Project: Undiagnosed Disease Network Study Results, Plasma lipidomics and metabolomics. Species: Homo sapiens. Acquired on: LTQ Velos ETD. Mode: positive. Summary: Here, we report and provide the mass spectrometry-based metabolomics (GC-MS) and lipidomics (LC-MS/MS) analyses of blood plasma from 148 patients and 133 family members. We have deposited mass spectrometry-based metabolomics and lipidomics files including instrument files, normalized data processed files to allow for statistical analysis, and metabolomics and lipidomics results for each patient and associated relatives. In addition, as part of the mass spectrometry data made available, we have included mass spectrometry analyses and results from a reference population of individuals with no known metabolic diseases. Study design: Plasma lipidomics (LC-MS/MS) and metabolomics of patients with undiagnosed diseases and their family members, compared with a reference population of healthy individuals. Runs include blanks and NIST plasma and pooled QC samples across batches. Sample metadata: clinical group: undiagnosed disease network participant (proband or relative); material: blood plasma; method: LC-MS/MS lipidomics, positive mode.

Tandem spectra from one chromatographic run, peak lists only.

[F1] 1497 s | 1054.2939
Product m/z,RA %
149.045,49
207.032,28
221.084,89
225.042,38
281.051,93
299.061,43
341.017,68
355.069,100
359.028,34
415.036,31

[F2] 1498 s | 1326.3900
Product m/z,RA %
163.061,6
207.068,7
218.277,5
223.064,10
237.079,100
238.080,38
239.075,28
311.096,8
658.721,5
991.228,5

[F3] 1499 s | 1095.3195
Product m/z,RA %
589.409,36
780.394,48
786.615,95
787.605,37
790.703,37
837.912,50
1020.821,65
1076.486,100
1077.864,89
1078.969,78

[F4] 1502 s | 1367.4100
Product m/z,RA %
429.061,22
445.280,16
1251.309,30
1281.817,20
1302.564,35
1304.173,100
1308.303,24
1333.891,21
1349.571,16
1350.728,32

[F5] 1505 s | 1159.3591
Product m/z,RA %
138.009,4
207.068,7
237.079,100
238.079,26
239.075,15
276.093,5
439.179,4
493.809,5
513.766,4
670.728,4

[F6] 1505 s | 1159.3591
Product m/z,RA %
237.013,100
311.103,28
355.020,27
385.032,40
430.086,25
459.064,21
683.259,24
831.078,24
904.909,20
1052.812,27

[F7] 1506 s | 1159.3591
Product m/z,RA %
237.067,100
281.049,24
311.043,79
312.006,47
355.047,36
371.109,36
372.115,24
414.449,39
445.078,39
608.117,24

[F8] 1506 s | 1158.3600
Product m/z,RA %
237.079,100
281.018,23
311.054,31
340.958,21
355.059,37
370.951,28
385.047,21
429.083,19
607.126,27
829.028,19

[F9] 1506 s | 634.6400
Product m/z,RA %
252.268,11
253.272,12
264.269,75
265.272,100
266.274,30
282.279,18
283.282,23
284.285,7
368.388,5
616.634,9

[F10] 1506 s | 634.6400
Product m/z,RA %
264.285,47
265.248,60
266.247,24
282.247,6
283.262,6
369.433,5
603.643,4
604.606,15
615.707,27
616.592,100

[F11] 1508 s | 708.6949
Product m/z,RA %
411.287,8
578.274,8
581.402,9
632.561,82
650.558,100
651.276,12
654.634,7
673.607,21
690.562,31
691.524,16

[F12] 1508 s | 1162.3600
Product m/z,RA %
237.110,100
239.163,54
312.168,53
355.009,86
357.131,41
375.140,52
429.074,49
822.442,38
831.374,40
907.387,40

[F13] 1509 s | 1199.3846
Product m/z,RA %
756.167,8
960.936,8
1027.237,10
1037.730,16
1058.702,14
1139.902,10
1171.751,13
1179.889,11
1181.731,19
1182.935,100

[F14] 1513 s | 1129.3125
Product m/z,RA %
147.065,33
149.045,60
221.084,100
225.043,46
281.051,85
299.061,38
341.017,73
355.070,75
357.068,28
359.028,36

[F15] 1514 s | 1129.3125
Product m/z,RA %
149.045,58
221.084,100
225.043,48
281.051,89
299.061,38
341.017,84
342.018,34
355.069,77
356.070,42
359.028,35

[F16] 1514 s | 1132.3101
Product m/z,RA %
149.045,73
221.084,100
225.043,46
281.051,81
283.048,42
341.017,61
343.016,44
355.070,53
356.070,44
357.067,52

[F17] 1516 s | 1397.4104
Product m/z,RA %
149.044,3
163.061,5
207.069,9
223.064,11
237.079,100
238.079,21
239.075,8
311.099,3
324.988,3
668.988,3

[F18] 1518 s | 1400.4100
Product m/z,RA %
149.045,4
207.033,3
207.068,7
223.063,8
237.079,100
238.080,31
239.076,25
281.046,3
440.259,3
505.697,3

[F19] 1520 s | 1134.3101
Product m/z,RA %
149.045,99
221.084,100
223.081,63
225.043,54
281.050,69
282.052,52
283.049,66
341.017,52
343.016,82
357.067,86

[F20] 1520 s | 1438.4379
Product m/z,RA %
410.207,67
1085.091,45
1133.270,42
1188.064,100
1211.922,55
1305.534,55
1351.181,59
1372.399,89
1393.702,64
1429.618,83

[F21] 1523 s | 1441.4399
Product m/z,RA %
445.247,23
1191.039,20
1278.961,21
1352.802,100
1353.780,64
1378.430,27
1382.724,20
1389.208,23
1404.732,17
1422.925,32

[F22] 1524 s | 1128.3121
Product m/z,RA %
149.045,60
207.032,30
221.084,100
225.042,49
281.051,83
299.061,39
341.018,70
342.019,32
355.070,84
359.027,42

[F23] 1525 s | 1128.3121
Product m/z,RA %
149.045,52
221.084,100
225.043,48
266.998,29
281.051,92
299.061,48
341.017,95
355.069,98
359.028,48
415.036,34

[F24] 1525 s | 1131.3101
Product m/z,RA %
149.044,65
221.084,100
225.042,39
281.051,76
282.051,35
299.061,34
341.017,64
355.069,57
356.069,46
357.067,33

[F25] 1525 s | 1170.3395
Product m/z,RA %
545.379,19
946.025,78
1086.835,98
1116.857,17
1129.961,35
1133.224,19
1147.531,38
1152.990,100
1153.836,90

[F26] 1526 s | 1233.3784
Product m/z,RA %
207.069,6
221.086,3
223.064,7
225.044,5
237.079,100
238.079,21
239.076,12
311.096,5
1063.129,3
1132.593,3

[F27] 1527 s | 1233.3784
Product m/z,RA %
295.101,42
311.069,88
355.111,100
371.027,43
431.127,50
446.188,48
459.094,56
607.125,45
904.562,46
1127.122,83

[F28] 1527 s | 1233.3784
Product m/z,RA %
311.161,98
312.130,45
341.020,37
355.114,49
371.035,100
428.967,80
459.127,60
532.910,39
1052.209,34
1200.360,39

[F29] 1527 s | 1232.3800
Product m/z,RA %
281.016,44
311.057,100
355.072,99
371.073,74
429.089,59
445.157,47
459.156,51
829.097,41
977.226,45
1125.302,51

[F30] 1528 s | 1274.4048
Product m/z,RA %
1006.392,11
1010.849,18
1221.788,28
1226.851,8
1227.826,12
1236.759,16
1240.203,100
1246.828,14
1256.963,28
1257.980,51

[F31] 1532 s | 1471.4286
Product m/z,RA %
755.196,2
756.180,2
978.232,3
1125.543,6
1126.292,5
1199.207,10
1200.183,10
1408.061,3
1421.723,58
1422.420,100

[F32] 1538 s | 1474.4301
Product m/z,RA %
431.056,4
981.208,4
1202.240,5
1203.254,14
1411.119,7
1423.938,16
1424.682,37
1425.404,100
1426.035,2
1428.449,2

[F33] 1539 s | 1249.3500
Product m/z,RA %
1144.128,45
1160.971,61
1191.477,91
1199.623,94
1200.321,100
1202.352,57
1207.220,74
1216.125,39
1231.901,40
1234.434,91

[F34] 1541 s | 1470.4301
Product m/z,RA %
459.200,4
681.066,4
920.992,3
1098.985,4
1186.912,3
1199.219,16
1417.693,4
1421.158,100
1451.980,6
1452.803,7

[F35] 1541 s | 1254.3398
Product m/z,RA %
919.545,19
971.783,17
1164.733,46
1195.796,32
1196.854,18
1197.989,21
1209.280,41
1210.983,33
1236.731,100
1237.717,43

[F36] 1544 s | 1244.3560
Product m/z,RA %
1094.618,24
1114.067,24
1155.885,17
1184.878,42
1189.745,15
1207.968,15
1209.727,16
1220.589,24
1221.551,18
1226.677,100

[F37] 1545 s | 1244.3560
Product m/z,RA %
625.527,10
898.581,19
1097.868,8
1111.757,11
1112.608,8
1184.767,17
1186.010,15
1225.885,43
1226.894,100
1227.557,9

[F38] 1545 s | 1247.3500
Product m/z,RA %
1024.927,38
1071.151,57
1121.330,31
1158.725,34
1165.825,47
1189.626,39
1208.892,67
1209.890,35
1224.049,34
1230.016,100

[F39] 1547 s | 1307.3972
Product m/z,RA %
311.055,69
324.962,49
341.053,58
355.069,100
446.090,46
609.003,62
905.225,64
979.059,57
1126.500,65
1127.256,88

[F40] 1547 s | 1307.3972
Product m/z,RA %
281.007,49
311.069,59
312.047,56
355.087,100
356.132,48
371.133,41
429.094,72
459.136,49
504.035,43
1126.246,40

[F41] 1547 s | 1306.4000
Product m/z,RA %
281.028,73
311.164,90
355.113,75
429.137,82
503.153,65
533.116,69
607.134,82
829.215,100
977.224,61
1051.190,82

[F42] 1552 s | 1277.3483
Product m/z,RA %
147.065,34
149.045,66
207.032,34
221.084,100
225.043,55
281.051,96
299.061,47
341.017,70
355.069,58
359.028,32

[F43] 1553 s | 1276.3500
Product m/z,RA %
149.045,39
207.032,27
221.084,90
225.043,40
281.051,92
299.061,43
341.017,68
355.069,100
359.028,34
415.036,33

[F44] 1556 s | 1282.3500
Product m/z,RA %
281.099,60
354.979,84
356.135,50
357.072,100
429.154,56
431.081,95
432.112,67
433.094,50
505.229,73
507.078,55

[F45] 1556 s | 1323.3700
Product m/z,RA %
782.937,33
1040.793,48
1129.816,34
1234.895,50
1268.826,33
1274.349,100
1275.321,23
1304.405,92
1305.435,21
1310.564,33

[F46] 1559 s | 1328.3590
Product m/z,RA %
1001.773,51
1130.696,23
1153.646,25
1212.614,56
1237.634,39
1243.715,24
1270.396,32
1300.954,23
1310.682,100
1311.286,78

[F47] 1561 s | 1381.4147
Product m/z,RA %
311.172,100
355.068,53
371.180,52
385.086,35
429.115,38
431.273,33
831.413,37
1201.333,64
1275.253,51
1349.346,35

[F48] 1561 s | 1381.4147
Product m/z,RA %
311.125,50
355.070,66
356.091,34
385.109,37
459.161,41
607.249,37
977.273,59
1052.178,39
1200.272,100
1348.288,37

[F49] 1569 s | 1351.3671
Product m/z,RA %
149.045,60
221.084,100
225.043,56
266.999,36
281.051,92
285.010,38
299.061,52
341.017,70
355.069,62
359.028,39

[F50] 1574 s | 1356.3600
Product m/z,RA %
342.097,37
355.032,58
356.065,56
357.052,100
429.027,56
430.088,47
431.040,81
432.092,60
433.041,47
505.030,37

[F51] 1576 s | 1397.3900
Product m/z,RA %
548.252,24
812.674,27
1235.044,25
1264.947,33
1309.079,29
1348.194,100
1360.359,18
1370.987,40
1377.802,22
1380.145,21

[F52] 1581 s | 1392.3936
Product m/z,RA %
744.581,15
1329.916,11
1338.803,20
1341.326,51
1353.305,17
1358.091,100
1375.880,49
1376.760,13

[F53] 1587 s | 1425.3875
Product m/z,RA %
149.045,64
207.032,43
221.084,100
225.043,60
281.051,97
285.009,36
299.061,46
341.017,84
355.069,50
359.028,36

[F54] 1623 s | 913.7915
Product m/z,RA %
565.585,33
578.830,17
590.482,30
591.543,18
613.511,18
626.453,24
628.543,17
853.616,21
895.700,86
896.629,100

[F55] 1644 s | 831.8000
Product m/z,RA %
523.426,12
524.433,36
525.411,35
549.433,3
570.544,24
571.521,85
572.484,100
575.412,5
603.470,3
814.693,9

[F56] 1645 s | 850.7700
Product m/z,RA %
549.457,30
550.469,100
551.436,93
575.449,17
576.470,60
577.469,81
578.470,35
579.465,44
605.495,26
833.660,31

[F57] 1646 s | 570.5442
Product m/z,RA %
123.059,7
135.057,12
149.037,8
225.217,53
254.275,22
272.311,95
299.250,20
328.357,15
496.519,9
570.538,100

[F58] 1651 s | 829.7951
Product m/z,RA %
95.085,7
109.101,5
123.117,3
135.117,2
225.221,11
254.286,2
272.296,8
299.258,3
523.472,48
570.547,100

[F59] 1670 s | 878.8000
Product m/z,RA %
576.575,1
577.517,32
578.509,100
579.444,81
580.172,2
603.529,15
604.514,55
605.456,50
860.665,4
861.692,19

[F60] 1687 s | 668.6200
Product m/z,RA %
216.121,1
234.242,2
245.178,2
369.234,33
370.255,100
371.249,67
573.288,2
577.270,1
650.601,2
651.535,8

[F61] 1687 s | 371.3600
Product m/z,RA %
135.011,47
162.040,52
216.200,57
230.128,44
244.147,100
245.127,55
258.170,52
260.173,65
274.208,49
288.210,47

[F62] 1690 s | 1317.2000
Product m/z,RA %
1226.461,18
1257.810,14
1262.952,21
1266.906,3
1270.455,13
1276.058,6
1281.843,16
1298.804,100
1299.825,72

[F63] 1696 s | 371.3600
Product m/z,RA %
136.077,46
162.070,48
176.177,49
204.184,47
244.220,100
245.204,61
258.261,58
259.224,49
260.237,72
288.315,49

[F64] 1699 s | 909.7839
Product m/z,RA %
599.498,6
603.533,5
605.534,8
606.540,2
625.512,39
626.574,7
627.532,62
628.509,10
653.520,7
909.781,100

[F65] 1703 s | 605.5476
Product m/z,RA %
135.051,8
149.064,7
247.251,20
265.243,76
266.274,10
267.266,23
321.313,13
341.315,18
531.483,8
605.555,100

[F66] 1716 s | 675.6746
Product m/z,RA %
147.116,10
235.210,8
274.338,8
305.245,78
306.248,100
307.251,36
370.355,21
371.358,27
414.714,7
587.416,8

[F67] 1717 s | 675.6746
Product m/z,RA %
305.236,85
306.266,100
307.242,49
369.352,36
370.446,6
371.380,7
619.449,2
639.400,1
657.686,4
658.604,4

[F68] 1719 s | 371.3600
Product m/z,RA %
135.056,51
162.099,47
216.169,57
243.197,54
244.227,100
258.203,72
259.232,63
260.233,77
274.271,58
288.279,54

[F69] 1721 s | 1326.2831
Product m/z,RA %
673.632,19
674.741,49
1070.230,16
1072.650,21
1266.984,28
1267.731,13
1271.221,16
1280.829,21
1296.172,100
1308.685,10

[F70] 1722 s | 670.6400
Product m/z,RA %
303.167,100
304.268,4
311.275,4
369.349,21
370.325,31
371.354,38
585.727,4
625.380,4
652.520,9
653.565,9

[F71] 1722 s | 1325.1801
Product m/z,RA %
598.135,14
819.057,24
1093.054,24
1177.555,21
1266.042,26
1268.808,33
1279.872,30
1294.995,100
1306.835,70
1308.986,14

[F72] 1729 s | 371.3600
Product m/z,RA %
136.020,49
162.079,56
163.053,50
204.130,56
244.181,100
245.169,66
258.200,68
259.216,53
260.208,67
288.212,53

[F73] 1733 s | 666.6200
Product m/z,RA %
283.193,4
369.271,100
415.043,3
554.368,6
608.503,6
609.394,11
610.359,37
631.529,23
648.515,25
649.525,22

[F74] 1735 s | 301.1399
Product m/z,RA %
80.984,29
134.981,38
161.131,35
175.100,63
177.098,34
189.059,37
240.212,100
241.078,40
244.266,45
245.117,82

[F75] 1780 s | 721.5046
Product m/z,RA %
184.073,51
351.227,100
352.231,91
379.844,32
446.990,33
468.957,32
504.035,32
525.999,31
598.718,32
606.943,35

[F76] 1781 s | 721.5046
Product m/z,RA %
283.114,21
351.163,100
352.220,64
353.250,60
595.349,21
597.533,27
636.279,43
644.746,22
661.417,54
703.802,26

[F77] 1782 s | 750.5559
Product m/z,RA %
390.227,4
607.405,9
609.488,4
626.479,22
663.305,100
665.397,4
690.641,7
692.518,11
714.625,4
732.835,6

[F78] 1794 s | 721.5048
Product m/z,RA %
99.028,32
107.966,43
141.002,38
184.072,50
208.795,35
351.231,100
352.232,80
372.238,34
423.422,39
669.622,35

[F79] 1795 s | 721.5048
Product m/z,RA %
351.170,100
352.200,88
353.282,63
397.206,31
597.404,52
636.271,51
661.379,41
702.767,23
703.568,45
704.518,25

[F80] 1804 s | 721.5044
Product m/z,RA %
184.073,74
201.991,31
247.257,32
265.924,34
351.229,97
352.232,100
373.121,34
385.020,38
536.655,33
668.661,33

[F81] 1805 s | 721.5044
Product m/z,RA %
351.075,100
352.154,84
443.309,37
595.166,34
597.397,30
636.367,24
661.600,27
663.463,76
703.621,49
704.402,33

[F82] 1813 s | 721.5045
Product m/z,RA %
351.241,100
352.167,69
579.215,29
595.314,27
603.028,28
661.413,68
662.583,41
663.380,40
703.316,40
704.359,91

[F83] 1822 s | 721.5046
Product m/z,RA %
351.207,5
352.204,10
397.356,7
597.564,5
636.273,14
663.248,10
685.571,5
703.477,13
704.514,8
721.508,100

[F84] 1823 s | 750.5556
Product m/z,RA %
607.420,13
626.552,32
632.830,5
663.421,100
692.482,21
693.301,5
704.434,4
715.587,4
732.580,15
734.448,5

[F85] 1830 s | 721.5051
Product m/z,RA %
156.946,78
233.194,86
474.949,92
476.093,89
478.809,85
481.527,100
507.740,89

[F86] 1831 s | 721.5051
Product m/z,RA %
352.259,93
397.253,46
594.451,44
597.374,74
604.780,39
623.476,46
636.451,74
661.550,58
702.839,39
703.542,100

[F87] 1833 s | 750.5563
Product m/z,RA %
390.270,4
607.379,9
626.592,14
663.488,100
665.177,4
690.692,3
692.544,12
714.638,11
732.624,5
733.570,4

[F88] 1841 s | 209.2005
Product m/z,RA %
100.020,13
110.115,3
139.142,31
148.978,100
152.112,4
153.190,8
166.951,45
182.168,33
189.887,6
191.095,62

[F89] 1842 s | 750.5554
Product m/z,RA %
607.489,15
626.712,19
631.275,6
663.462,100
664.692,8
668.914,7
690.478,9
692.509,16
715.549,7
750.545,51

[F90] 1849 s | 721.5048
Product m/z,RA %
595.353,70
636.391,100
661.440,40
663.082,82
664.210,44
676.621,31
685.458,32
702.508,32
703.543,93
712.705,38

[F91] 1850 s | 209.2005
Product m/z,RA %
100.094,10
139.051,31
148.921,100
152.056,8
153.155,6
165.988,8
167.011,28
167.934,3
182.116,30
190.991,49

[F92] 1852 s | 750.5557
Product m/z,RA %
626.605,16
634.170,5
635.310,7
663.461,100
665.125,5
692.502,10
715.020,7
715.681,5
732.457,11
741.868,5

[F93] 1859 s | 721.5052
Product m/z,RA %
397.254,75
469.259,45
595.412,38
636.127,100
636.889,40
661.351,44
662.671,63
663.412,57
702.754,41
703.522,56

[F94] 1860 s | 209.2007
Product m/z,RA %
135.106,3
139.179,36
149.008,100
152.150,3
153.201,7
166.881,58
173.120,4
190.974,60
191.793,6
206.170,3

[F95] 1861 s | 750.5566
Product m/z,RA %
390.375,8
607.264,18
626.576,27
652.534,7
663.427,100
665.524,12
691.237,5
692.491,19
693.548,5
732.674,13

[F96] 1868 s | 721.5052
Product m/z,RA %
309.304,31
397.189,83
594.526,37
595.452,42
597.419,52
636.415,73
639.206,35
661.445,40
703.581,100
704.530,40

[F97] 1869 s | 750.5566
Product m/z,RA %
607.342,11
626.542,9
652.678,4
663.476,100
665.616,4
690.303,7
692.596,12
714.508,6
732.780,7
733.619,5

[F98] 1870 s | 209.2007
Product m/z,RA %
100.102,7
134.987,3
139.028,38
148.969,100
152.091,4
166.106,5
166.983,50
167.945,6
182.146,36
190.949,69

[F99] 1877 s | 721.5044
Product m/z,RA %
397.316,61
603.246,39
605.465,36
636.488,84
637.172,42
661.300,100
662.633,64
664.330,50
703.710,57
704.570,35

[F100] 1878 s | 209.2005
Product m/z,RA %
100.108,10
139.043,29
148.994,100
152.129,2
153.086,6
166.973,39
167.801,3
173.183,3
182.188,30
191.009,58
